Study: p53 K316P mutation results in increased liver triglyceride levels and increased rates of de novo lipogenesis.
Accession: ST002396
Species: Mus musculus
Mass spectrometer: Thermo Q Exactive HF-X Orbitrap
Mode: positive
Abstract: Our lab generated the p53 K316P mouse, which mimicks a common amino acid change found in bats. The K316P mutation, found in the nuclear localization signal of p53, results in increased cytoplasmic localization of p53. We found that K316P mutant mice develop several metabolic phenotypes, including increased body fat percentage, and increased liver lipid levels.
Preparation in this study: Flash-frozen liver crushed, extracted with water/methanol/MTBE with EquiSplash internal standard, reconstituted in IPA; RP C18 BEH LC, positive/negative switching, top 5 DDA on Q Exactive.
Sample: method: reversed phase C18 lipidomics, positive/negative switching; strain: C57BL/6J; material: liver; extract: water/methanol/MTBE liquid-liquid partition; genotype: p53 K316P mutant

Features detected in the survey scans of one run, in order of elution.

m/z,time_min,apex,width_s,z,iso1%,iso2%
429.3727,8.66,2.7e6,23,-,-,-
911.5122,8.66,2.2e6,11,-,-,-
895.5273,8.66,1.7e6,10,-,-,-
955.7569,8.66,1.7e6,6,-,-,-
904.4803,8.66,1.7e6,7,-,-,-
810.5625,8.66,1.5e6,10,-,-,-
1589.0317,8.66,1.4e6,6,-,-,-
783.4350,8.66,1.3e6,7,-,-,-
766.5381,8.68,4.3e6,8,1,58,-
875.7898,8.68,1.8e6,6,-,-,-
1203.8567,8.68,1.4e6,7,-,-,-
752.5218,8.71,1.5e6,6,-,-,-
516.4265,8.71,1.1e6,7,-,-,-
569.3633,8.73,1.5e7,7,1,30,-
602.5114,8.73,1.2e7,8,1,44,-
632.5276,8.73,5.4e6,7,1,41,-
618.5124,8.73,5.2e6,7,1,40,-
1084.7943,8.73,5.1e6,6,-,-,-
795.5165,8.73,2.5e6,7,-,-,-
850.5942,8.73,1.8e6,7,-,-,-
575.4447,8.73,1.7e6,6,-,-,-
562.5191,8.75,9.5e6,8,-,-,-
337.2734,8.75,6.0e6,8,-,-,-
1202.8558,8.75,2.2e6,23,-,-,-
1185.8429,8.75,2.2e6,57,-,-,-
1634.1148,8.78,2.0e7,11,1,102,102
569.3847,8.78,8.2e6,8,1,42,-
339.2891,8.78,6.0e6,8,1,29,-
585.3576,8.78,3.7e6,7,-,-,-
937.5299,8.78,2.8e6,4,-,-,-
601.5175,8.78,2.2e6,10,-,-,-
836.5789,8.78,2.2e6,7,-,-,-
812.5210,8.80,2.6e7,7,1,56,18
1682.1153,8.80,1.4e7,7,1,124,74
675.5424,8.80,1.3e7,7,1,40,-
564.4287,8.80,9.5e6,8,1,30,-
793.4768,8.80,8.7e6,8,1,53,-
736.4916,8.80,6.2e6,7,-,-,-
1642.0803,8.80,5.9e6,5,1,96,-
595.4718,8.80,4.1e6,8,-,-,-
